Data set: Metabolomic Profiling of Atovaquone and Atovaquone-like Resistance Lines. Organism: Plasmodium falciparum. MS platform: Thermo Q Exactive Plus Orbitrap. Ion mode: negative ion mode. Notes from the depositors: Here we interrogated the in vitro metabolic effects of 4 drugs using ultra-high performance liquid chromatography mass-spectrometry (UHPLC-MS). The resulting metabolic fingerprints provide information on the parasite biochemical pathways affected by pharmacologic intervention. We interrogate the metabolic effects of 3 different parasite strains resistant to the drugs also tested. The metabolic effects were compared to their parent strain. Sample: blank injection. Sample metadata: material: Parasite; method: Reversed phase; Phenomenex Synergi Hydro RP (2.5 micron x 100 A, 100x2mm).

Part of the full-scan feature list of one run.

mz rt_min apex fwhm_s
231.019 11.53 1.3e5 131
213.075 11.54 1.4e5 15
205.072 11.54 8.9e4 65
307.114 11.54 6.4e4 52
127.040 11.54 5.4e4 4
265.003 11.55 1.7e5 79
277.129 11.55 5.6e4 50
155.033 11.60 2.9e5 138
216.160 11.60 2.3e5 52
189.077 11.60 1.3e5 16
161.046 11.60 5.6e4 20
262.130 11.62 1.8e5 45
145.004 11.63 6.2e4 69
232.119 11.68 2.9e5 77
222.090 11.68 7.5e4 51
229.057 11.68 5.2e4 127
151.061 11.69 3.1e5 6
291.039 11.69 1.6e5 53
127.040 11.69 5.7e4 12
208.075 11.70 5.7e4 67
151.061 11.74 2.9e5 4
219.087 11.74 1.3e5 3
280.159 11.74 6.8e4 18
177.077 11.81 1.4e5 40
127.040 11.81 5.0e4 3
246.135 11.85 2.3e5 129
161.045 11.85 1.6e5 5
131.071 11.86 2.5e5 29
161.045 11.88 1.6e5 4
224.127 11.88 8.9e4 50
211.059 11.89 1.3e5 32
393.289 11.89 5.3e4 20
119.032 11.89 5.2e4 80
204.121 11.90 9.0e4 49
202.126 11.90 7.7e4 63
265.030 11.90 7.3e4 33
162.893 11.90 6.7e4 76
169.012 11.90 5.0e4 44
286.239 11.91 9.0e4 25
417.334 11.91 6.5e4 25
301.097 11.92 8.9e4 48
235.119 11.93 1.3e5 156
198.083 11.93 1.1e5 47
383.100 11.93 6.7e4 51
184.115 11.93 6.6e4 52
127.040 11.93 5.4e4 6
174.077 11.94 8.4e4 18
263.150 11.94 6.1e4 83
437.072 11.94 4.9e4 48
183.033 11.97 1.1e5 69
170.052 11.98 3.4e5 123
115.004 11.98 3.1e5 12
355.069 11.98 1.8e5 59
179.092 11.98 8.3e4 51
127.040 11.98 5.9e4 4
149.063 11.98 5.0e4 46
274.069 11.99 4.9e4 57
361.086 12.00 5.4e4 59
279.083 12.01 2.5e5 58
252.055 12.02 6.0e4 71
289.213 12.03 2.2e5 81
196.092 12.03 1.9e5 65
229.192 12.03 1.6e5 67
333.055 12.03 1.3e5 132
265.169 12.03 5.7e4 61
159.030 12.04 6.1e4 14
127.040 12.06 1.5e5 5
164.889 12.12 6.9e4 66
371.135 12.12 6.1e4 8
195.099 12.12 5.2e4 61
127.040 12.17 7.8e4 10
204.124 12.18 3.3e5 115
157.051 12.18 2.4e5 17
183.066 12.18 1.3e5 7
409.041 12.18 9.1e4 127
223.145 12.18 8.3e4 45
161.045 12.18 5.3e4 2
295.077 12.18 4.9e4 65
374.311 12.21 1.2e5 101
262.166 12.21 1.1e5 91
147.030 12.25 1.3e5 14
133.014 12.25 1.2e5 14
227.054 12.25 1.1e5 11
213.125 12.25 6.4e4 37
211.059 12.25 6.4e4 19
243.019 12.25 6.3e4 8
161.045 12.25 6.2e4 10
138.056 12.25 6.0e4 10
167.033 12.26 2.9e5 9
161.082 12.27 1.8e5 19
249.036 12.27 8.0e4 8
225.074 12.28 5.1e4 10
333.232 12.31 5.3e4 42
282.169 12.32 1.7e5 31
173.045 12.33 2.9e5 8
303.229 12.33 2.0e5 21
173.101 12.33 1.4e5 50
243.208 12.33 1.2e5 24
279.184 12.33 6.8e4 14
282.207 12.34 1.7e5 14
